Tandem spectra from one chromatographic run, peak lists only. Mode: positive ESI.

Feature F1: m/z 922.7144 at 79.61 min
strong (>30%): 577.4653 837.7474 904.6837 905.7921
medium (5-30%): 237.1295 575.5925 597.3932 601.6115 603.5790 607.6175 623.5641 636.5858 649.5217 677.6211 686.5605 862.7437 863.7130 887.9260

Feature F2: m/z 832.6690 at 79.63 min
strong (>30%): 183.9566
medium (5-30%): 354.9508 691.8000 773.5052 774.6334 814.6796
weak (<5%): 281.0883 772.7985

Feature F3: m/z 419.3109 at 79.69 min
strong (>30%): 127.0663 275.0693
medium (5-30%): 149.0442 289.2066 293.0901 361.1567 363.2406 376.9910 401.3182 402.2587
weak (<5%): 261.0001 359.1643 378.1005 383.3610

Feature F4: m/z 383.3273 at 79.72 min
strong (>30%): 247.2137 365.2874
medium (5-30%): 123.1132 153.0919 163.1558 229.2572 239.2583 253.1209 309.2403 323.2186 325.2921 327.1420 328.0885 348.2406 366.2307
weak (<5%): 137.0906 295.2460 324.3205

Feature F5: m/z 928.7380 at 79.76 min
strong (>30%): 601.5977 629.5065 631.5950 734.5978 868.5488 869.6517 870.7778 910.9097 911.8341
medium (5-30%): 269.0926 606.6794 607.6688 627.5842 782.7888 783.6587 809.6715 893.7651 910.2545

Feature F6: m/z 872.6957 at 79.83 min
strong (>30%): 183.9875 575.4913 599.4991 855.7532
medium (5-30%): 184.9401 573.5821 577.5518 601.5400 837.7882 854.7229

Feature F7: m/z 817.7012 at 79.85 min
strong (>30%): 184.0292
medium (5-30%): 184.9972 799.6544

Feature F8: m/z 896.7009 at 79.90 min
strong (>30%): 184.0139 599.5171 879.7084
medium (5-30%): 551.4811 575.5487 597.5635 601.5808 623.3664 837.5819 838.6620 861.7291 878.6123
weak (<5%): 577.5236 811.6975

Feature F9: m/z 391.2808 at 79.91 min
strong (>30%): 113.0725 148.9180 279.0677
medium (5-30%): 166.9583 261.0159 373.1754
weak (<5%): 279.7535

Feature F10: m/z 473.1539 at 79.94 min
strong (>30%): 195.0345 237.0814
medium (5-30%): 103.0747 116.9673 361.1539 417.2152

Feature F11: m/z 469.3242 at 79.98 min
strong (>30%): 469.3239
medium (5-30%): 329.1937 451.3065
weak (<5%): 138.9980 237.0285 265.1104 281.2540 321.1851 330.1798 339.2766 357.2777 381.2132 395.1667 397.2576 409.1783 410.2615 411.2305 452.3607

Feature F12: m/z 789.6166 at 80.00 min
strong (>30%): 184.0257
medium (5-30%): 185.0175 648.5801 649.6238 731.6256 747.5559 771.6226
weak (<5%): 186.0198

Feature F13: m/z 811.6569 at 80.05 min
strong (>30%): 184.0084 752.6666
medium (5-30%): 184.8435 751.5763 753.5891 793.6984

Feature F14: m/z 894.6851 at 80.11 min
strong (>30%): 184.0031 835.6665
medium (5-30%): 549.5612 597.4553 621.6414 711.6542 809.6014 834.6975 836.7334 876.8413 877.7482
weak (<5%): 593.5681

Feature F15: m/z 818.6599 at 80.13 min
strong (>30%): 184.0181
medium (5-30%): 184.9505 664.4734 761.7694 801.1082 801.8207 802.7694
weak (<5%): 634.5735 678.5967

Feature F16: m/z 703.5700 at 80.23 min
strong (>30%): 183.9949
medium (5-30%): 340.2953 364.3117 365.3111 685.6077 686.5204
weak (<5%): 339.3520

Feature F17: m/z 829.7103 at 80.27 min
strong (>30%): 183.9650 689.6100
medium (5-30%): 184.9938 771.2987 812.6425
weak (<5%): 772.6189

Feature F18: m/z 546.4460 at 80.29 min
strong (>30%): 447.2885 528.3741 529.4410
medium (5-30%): 156.1704 313.2825 416.4037 446.2996 448.3341 486.5192 488.3674 500.3933 502.1059
weak (<5%): 411.3172 489.1726 503.0854

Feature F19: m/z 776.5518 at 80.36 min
strong (>30%): 184.0309 385.3002 392.2531
medium (5-30%): 387.2948 390.2824 635.5594 652.6367 718.6710 758.5703
weak (<5%): 653.7524

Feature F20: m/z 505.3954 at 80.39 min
strong (>30%): 445.3587 447.3580 487.3934 488.4133
medium (5-30%): 237.1157 285.1722 387.1487 391.6894 416.4158 417.4686 428.1547 429.4384 431.2244 446.3690 461.3000 469.3028 489.3050 496.9039

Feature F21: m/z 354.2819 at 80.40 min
strong (>30%): 103.0451 175.0575 337.2445
weak (<5%): 336.3708

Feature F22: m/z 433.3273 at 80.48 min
strong (>30%): 98.9836 149.0221 210.9484
medium (5-30%): 208.9514
weak (<5%): 320.9159

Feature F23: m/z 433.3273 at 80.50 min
strong (>30%): 85.0541 127.0401 141.0799 275.0382 289.0399 320.9440 322.9216 415.3020
medium (5-30%): 149.1038 210.9599 293.1485 307.2031 318.9264 321.7054 323.8913 373.2532 375.2526 416.2841

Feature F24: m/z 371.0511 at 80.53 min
strong (>30%): 259.1433 328.9746 353.2648 355.1054
medium (5-30%): 129.0181 147.0827 195.0019 241.2293 268.2809 287.0498 294.9652 309.1886 311.0957 354.2120
weak (<5%): 203.0656 253.1027 335.1857

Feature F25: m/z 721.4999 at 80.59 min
strong (>30%): 184.0553 703.5725
medium (5-30%): 185.0922 327.1388 463.4648 493.4841 537.4874 552.4821 580.5079 597.5865 623.4926 647.5154 661.4237 704.7085
weak (<5%): 465.4002 479.3966 589.8541 663.4148

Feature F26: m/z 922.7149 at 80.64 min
strong (>30%): 577.5276 837.6384 905.7261
medium (5-30%): 575.4640 576.5358 601.5339 603.5620 607.6501 608.6296 621.5161 623.5730 625.5865 627.5277 649.6201 686.6511 728.5172 838.3204 904.7206

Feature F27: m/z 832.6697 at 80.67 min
strong (>30%): 184.0227
medium (5-30%): 184.9339 355.1149 649.6040 691.7375 773.5308 774.6716 814.8278

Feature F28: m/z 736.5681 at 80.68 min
strong (>30%): 184.0718
medium (5-30%): 185.0754 186.0760

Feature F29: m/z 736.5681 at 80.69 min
strong (>30%): 184.0148 185.0505
medium (5-30%): 185.9784 663.5493 701.4867 718.6022
weak (<5%): 498.3239

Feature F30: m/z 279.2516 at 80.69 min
strong (>30%): 124.1113 138.1267 139.1220 150.1266 153.1374 164.1421 207.1839 222.1950 236.2103 279.2553
medium (5-30%): 98.0958 110.0957 165.1372 167.1529 178.1579 179.1526 190.1575 262.2259

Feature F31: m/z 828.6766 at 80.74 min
strong (>30%): 183.9979 769.5587
medium (5-30%): 687.6201 770.5598 810.7062
weak (<5%): 645.5411

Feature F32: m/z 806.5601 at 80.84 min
strong (>30%): 183.9776 682.6583 747.5121 748.4779
medium (5-30%): 392.3721 420.3831 623.6335 665.6281 683.6178 746.7740 763.6903 787.7026 788.6758 789.6212
weak (<5%): 771.7052

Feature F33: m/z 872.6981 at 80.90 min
strong (>30%): 183.9777 575.4824 599.4630 855.6984
medium (5-30%): 184.9790 573.5797 577.5560 601.5728 837.7992 854.7981
weak (<5%): 856.3679

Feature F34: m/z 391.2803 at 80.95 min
strong (>30%): 113.1318 148.9604 279.0840
medium (5-30%): 166.9382 260.9865 373.3011 374.2814

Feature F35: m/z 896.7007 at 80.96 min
strong (>30%): 183.9831 599.5460 879.7266
medium (5-30%): 551.4420 575.5314 597.4980 601.6029 623.4954 811.4712 837.6560 838.6782 861.7437 878.6534
weak (<5%): 577.5729

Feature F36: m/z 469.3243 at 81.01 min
strong (>30%): 469.3268
medium (5-30%): 329.2330 451.2993
weak (<5%): 219.2152 281.1929 330.1174 337.3129 338.1179 339.2202 381.2825 395.2121 406.3518 409.2794 411.3361 423.5026 433.4070 452.3372 460.8900

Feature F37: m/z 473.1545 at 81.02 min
strong (>30%): 195.0344 237.0811 417.2158
medium (5-30%): 103.0748 116.9672 361.1540

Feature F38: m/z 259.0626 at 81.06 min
strong (>30%): 199.1877 202.1050 217.0833 241.2287 242.1997
medium (5-30%): 126.1384 138.1418 157.0211 185.1751 198.1914 199.8131 201.1030 213.0977 217.9302 223.1226 225.1667 227.1200 243.2354

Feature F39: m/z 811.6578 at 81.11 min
strong (>30%): 184.0182 752.5612
medium (5-30%): 753.6584 793.6355
weak (<5%): 538.5070 751.5592 794.6975

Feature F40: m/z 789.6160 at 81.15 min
strong (>30%): 183.9760
medium (5-30%): 184.9898 648.6840 649.5625 730.5400 731.5576 746.5712 747.5121 771.5645
weak (<5%): 186.0063

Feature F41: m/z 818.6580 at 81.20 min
strong (>30%): 184.0281
medium (5-30%): 184.9785 760.7487 801.7996 802.8368
weak (<5%): 186.0047 547.5843 678.4530 761.6639

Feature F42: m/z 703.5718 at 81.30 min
strong (>30%): 184.0160
medium (5-30%): 339.3352 340.3414 364.2167 365.3016 685.5582 686.5897

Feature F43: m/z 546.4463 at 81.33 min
strong (>30%): 447.2745 528.4352 529.3746
medium (5-30%): 156.0645 353.1840 406.6807 416.3474 429.4512 447.8944 473.2191 486.2152 503.1494 504.3688 510.5508 511.3545
weak (<5%): 289.2474 459.8339 469.2085

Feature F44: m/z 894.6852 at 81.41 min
strong (>30%): 835.6012
medium (5-30%): 184.0073 549.5125 597.5208 711.6573 809.7385 836.7002 876.5341 877.8429
weak (<5%): 575.6227 834.6335

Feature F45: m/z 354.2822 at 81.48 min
strong (>30%): 103.0642 175.0583 337.1671
medium (5-30%): 336.2062

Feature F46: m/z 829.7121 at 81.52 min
strong (>30%): 183.9648 689.7155
medium (5-30%): 184.9485 771.5944 812.6963

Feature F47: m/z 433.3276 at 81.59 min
strong (>30%): 98.9836
medium (5-30%): 149.0221 208.9518 210.9484

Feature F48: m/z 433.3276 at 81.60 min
strong (>30%): 127.0544 141.0797 275.1490 289.1268 320.9377 322.9161 415.2596
medium (5-30%): 99.0699 149.0529 211.0186 239.1340 293.0687 307.1768 318.9276 321.9137 373.1943 375.2701 416.3244

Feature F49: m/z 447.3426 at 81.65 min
strong (>30%): 141.0200 289.0728
medium (5-30%): 85.0672 307.1019
weak (<5%): 148.9810

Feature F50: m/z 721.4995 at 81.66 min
strong (>30%): 184.0120 703.7180
medium (5-30%): 185.0958 465.5374 537.5348 577.8680 580.5656 591.3994 597.5885 647.4626 661.6271 663.6244 664.5934 704.7209
weak (<5%): 251.2228 575.6295 623.5436 680.5387

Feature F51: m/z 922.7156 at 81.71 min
strong (>30%): 577.4908 837.6605 905.7406
medium (5-30%): 575.5114 576.7584 601.6274 608.5989 623.5437 625.6434 649.5864 739.7533 863.5867 864.6171 904.7365
weak (<5%): 313.3231 635.5972 686.5089

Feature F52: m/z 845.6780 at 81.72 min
strong (>30%): 184.0124
medium (5-30%): 185.0298 827.6934 828.8322

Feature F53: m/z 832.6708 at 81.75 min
strong (>30%): 184.0327
medium (5-30%): 355.1202 649.6443 773.6101 814.6793
weak (<5%): 691.5989

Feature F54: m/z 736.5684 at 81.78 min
strong (>30%): 184.0721
medium (5-30%): 185.0757 186.0763

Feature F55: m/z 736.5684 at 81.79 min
strong (>30%): 184.0421 185.0419
medium (5-30%): 185.9902 663.5105 718.6254 719.6548

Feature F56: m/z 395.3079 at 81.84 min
strong (>30%): 335.2213 377.1955
medium (5-30%): 123.0883 137.0725 151.0891 195.0848 279.1825 293.0967 307.1965 321.2975 323.1249 336.0986 337.1968 338.2046 349.2718 353.1343 359.3380 378.2355

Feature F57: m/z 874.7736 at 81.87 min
strong (>30%): 575.5481 577.5305 601.5579 857.7856
medium (5-30%): 184.0124 573.5328 576.5159 603.5294 839.8402 856.7419
weak (<5%): 600.5088

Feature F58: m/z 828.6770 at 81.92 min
strong (>30%): 183.9774 769.4902
medium (5-30%): 184.9198 588.5536 687.7347 770.5013 810.7526
weak (<5%): 645.6454 811.7709

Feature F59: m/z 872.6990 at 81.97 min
strong (>30%): 184.0181 575.4905 599.6022 855.7454
medium (5-30%): 185.0597 573.4980 577.6448 601.5758 837.7775
weak (<5%): 854.6680

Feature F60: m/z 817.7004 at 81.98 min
strong (>30%): 184.0061
medium (5-30%): 184.9557 799.7125
weak (<5%): 186.0080

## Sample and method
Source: Mus musculus
Study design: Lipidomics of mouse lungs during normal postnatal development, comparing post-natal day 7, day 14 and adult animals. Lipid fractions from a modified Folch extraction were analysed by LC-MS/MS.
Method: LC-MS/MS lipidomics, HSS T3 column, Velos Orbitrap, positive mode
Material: lung
Strain: C57BL/6J
Study: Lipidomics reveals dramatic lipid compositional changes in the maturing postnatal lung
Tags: lipidomics, metabolomics, lung, development, proteomics
MassIVE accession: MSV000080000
